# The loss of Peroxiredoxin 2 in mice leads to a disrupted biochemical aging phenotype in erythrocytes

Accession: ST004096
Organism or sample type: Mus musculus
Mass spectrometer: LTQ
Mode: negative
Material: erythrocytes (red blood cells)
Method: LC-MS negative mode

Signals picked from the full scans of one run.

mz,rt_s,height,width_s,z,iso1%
122.3,106,2.6e4,23,-,-
435.0,107,4.4e4,2,1,28
189.1,109,7.7e4,2,1,12
193.1,110,1.6e4,2,-,-
240.1,113,3.3e4,2,1,24
435.0,113,2.7e4,2,1,30
172.2,114,5.7e5,2,1,11
345.1,114,1.6e4,2,1,24
171.2,115,4.1e4,3,-,-
205.1,120,3.5e4,2,1,13
402.0,123,2.4e4,3,1,25
208.2,129,1.9e6,2,1,12
417.0,129,3.2e5,2,1,26
254.0,129,7.2e4,2,-,-
625.8,129,6.8e4,2,1,32
416.3,129,6.6e4,2,-,-
122.4,129,2.4e4,8,-,-
253.2,129,2.1e4,2,-,-
359.1,132,2.1e4,2,1,23
122.4,148,1.7e4,3,-,-
115.2,151,3.5e4,3,-,-
123.0,159,7.2e4,44,-,-
178.1,166,1.8e4,2,-,-
274.9,171,4.7e4,2,1,8
198.1,174,2.8e6,2,1,12
396.8,174,1.6e5,2,1,34
398.8,174,1.1e5,2,1,26
259.7,174,5.7e4,2,1,18
243.9,174,5.2e4,2,1,20
261.7,174,2.3e4,2,1,13
234.0,174,2.2e4,2,1,18
259.0,174,1.7e4,2,-,-
245.8,174,1.6e4,2,1,18
106.5,186,1.8e4,3,-,-
242.1,188,4.3e5,2,1,14
244.0,188,4.1e5,2,1,10
486.7,188,3.9e4,2,1,32
488.7,188,1.7e4,2,1,19
484.7,188,1.9e4,3,-,-
106.5,194,2.2e4,5,-,-
106.5,202,2.0e4,5,-,-
106.5,209,2.6e4,6,-,-
143.2,219,4.2e4,4,-,-
106.5,230,2.1e4,23,-,-
150.1,236,2.3e4,5,-,-
122.4,242,2.1e4,5,-,-
204.1,242,3.9e4,2,1,24
158.3,242,4.4e6,2,1,9
157.5,242,1.0e6,2,-,-
156.5,242,8.5e4,2,-,-
317.1,242,3.2e4,1,-,-
314.8,242,1.9e4,2,-,-
604.1,246,2.4e4,5,1,36
944.3,261,1.9e4,2,1,33
228.9,262,3.1e4,7,-,-
106.4,268,2.7e4,16,-,-
211.1,273,2.9e4,3,-,-
157.2,276,9.9e4,3,-,-
293.1,278,1.8e5,2,1,18
243.2,281,3.3e5,2,1,14
433.0,283,3.3e4,2,1,26
106.4,283,2.7e4,9,-,-
305.1,284,4.0e4,2,1,21
424.8,288,8.1e4,2,1,13
362.9,288,3.9e4,2,1,19
311.2,288,2.2e4,2,1,33
190.3,295,7.8e6,2,1,11
236.1,295,6.5e4,2,1,14
381.1,295,5.8e4,2,1,20
189.5,295,1.8e6,2,-,-
188.5,295,2.0e5,2,-,-
380.1,295,2.3e4,2,-,-
187.3,295,2.0e4,3,-,-
257.3,296,2.1e4,2,1,24
235.2,296,2.0e4,2,-,-
251.0,296,1.6e4,3,-,-
171.2,297,5.7e4,3,-,-
297.2,298,2.5e5,2,1,18
145.0,298,5.6e4,127,-,-
645.1,300,2.2e4,1,1,38
339.2,300,2.4e4,2,1,24
474.7,301,6.0e4,2,1,13
412.8,301,2.6e4,2,1,16
257.2,303,2.6e4,3,1,27
211.1,303,2.7e4,2,-,-
407.3,303,2.2e4,2,1,21
271.3,304,4.8e4,2,1,20
447.2,304,2.7e4,2,1,24
299.2,305,4.0e4,2,1,22
340.3,305,2.2e4,3,-,-
311.2,305,2.0e4,2,-,-
339.2,305,5.7e4,2,-,-
330.7,306,2.4e4,2,-,-
377.7,306,3.8e4,2,1,24
316.3,306,1.9e4,2,-,-
106.3,307,3.0e4,2,-,-
277.2,307,6.1e5,2,1,19
338.7,307,2.8e5,2,1,17
194.2,307,4.1e4,2,1,22
337.7,307,2.4e4,3,-,-
